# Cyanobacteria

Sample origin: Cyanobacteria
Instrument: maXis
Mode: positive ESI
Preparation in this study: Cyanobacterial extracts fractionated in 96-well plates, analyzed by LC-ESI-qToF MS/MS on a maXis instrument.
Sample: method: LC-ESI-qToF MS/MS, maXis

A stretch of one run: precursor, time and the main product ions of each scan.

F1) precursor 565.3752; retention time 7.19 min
strong (>30%): 565.3691
medium (5-30%): 131.0669 188.0963 202.0602 294.9321 308.1023 362.9283 385.2873 495.3265 519.3182 562.3888 563.3499 563.4033 563.8250

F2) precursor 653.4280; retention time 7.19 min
strong (>30%): 651.4087 653.4212
medium (5-30%): 226.9527 243.1100 246.1108 325.2574 329.2396 334.2931 449.1779 479.1864 534.2833 545.7721 579.3754 584.3732

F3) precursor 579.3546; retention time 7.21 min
strong (>30%): 579.3486
medium (5-30%): 541.3683 542.3724 577.3451
weak (<5%): 135.0062 153.0506 218.1027 255.1189 288.9404 329.1640 437.8613 563.3269 565.3460 569.2070

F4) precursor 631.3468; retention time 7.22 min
strong (>30%): 629.3411 631.3400
medium (5-30%): 155.0590 177.1242 543.2321 543.2646 629.4283
weak (<5%): 216.0939 246.1391 287.1535 291.1946 362.9342 386.2062 424.8528

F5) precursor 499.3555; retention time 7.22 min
strong (>30%): 497.2652 499.3499
medium (5-30%): 117.0552 133.0867 199.0922 209.1319 257.1351 305.2444 350.2696 385.1861 440.7104 451.1927 485.3450 497.3414

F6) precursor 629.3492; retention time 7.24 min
strong (>30%): 629.3437
medium (5-30%): 626.3079 627.4102
weak (<5%): 185.0575 191.1225 315.1335 325.2154 349.2951 501.2974 597.1606 626.3737 627.2825 627.3356 627.7462

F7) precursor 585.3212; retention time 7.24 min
strong (>30%): 585.3168
medium (5-30%): 459.1609 499.2067 565.3322 582.3565 583.3818
weak (<5%): 133.0847 166.9497 190.9685 289.1272 303.2330 331.1755 460.3290 535.2930

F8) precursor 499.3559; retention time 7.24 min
strong (>30%): 497.2685 499.3519
medium (5-30%): 109.0489 149.0977 226.9516 252.1462 258.1165 387.2914 429.3221 496.3304 497.3434 497.3852 497.8169
weak (<5%): 383.6845

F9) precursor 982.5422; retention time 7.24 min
strong (>30%): 982.5366
medium (5-30%): 226.9518 257.0496 288.9165 388.9382 563.1134 563.2409 590.3709 595.2799 677.7795 750.4111 752.4054 892.1063 910.4379

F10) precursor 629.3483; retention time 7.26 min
strong (>30%): 629.3413
medium (5-30%): 133.0928 305.1686 501.3000 543.2162 627.4062
weak (<5%): 123.0765 169.0807 243.1231 258.1324 298.1650 303.2332 412.1303 488.1786

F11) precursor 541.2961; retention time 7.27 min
strong (>30%): 541.2919
medium (5-30%): 305.2429 539.3511
weak (<5%): 141.0508 183.0985 243.1203 244.1280 439.9971 455.1673 457.1938 468.9866 498.5054 509.3713 538.7289

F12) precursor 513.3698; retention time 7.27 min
strong (>30%): 345.1789 513.3665
medium (5-30%): 198.9887 218.0785 317.1841 327.1695 346.1805
weak (<5%): 140.0409 199.0982 339.9070 345.2242 347.1979 359.2220 492.0782
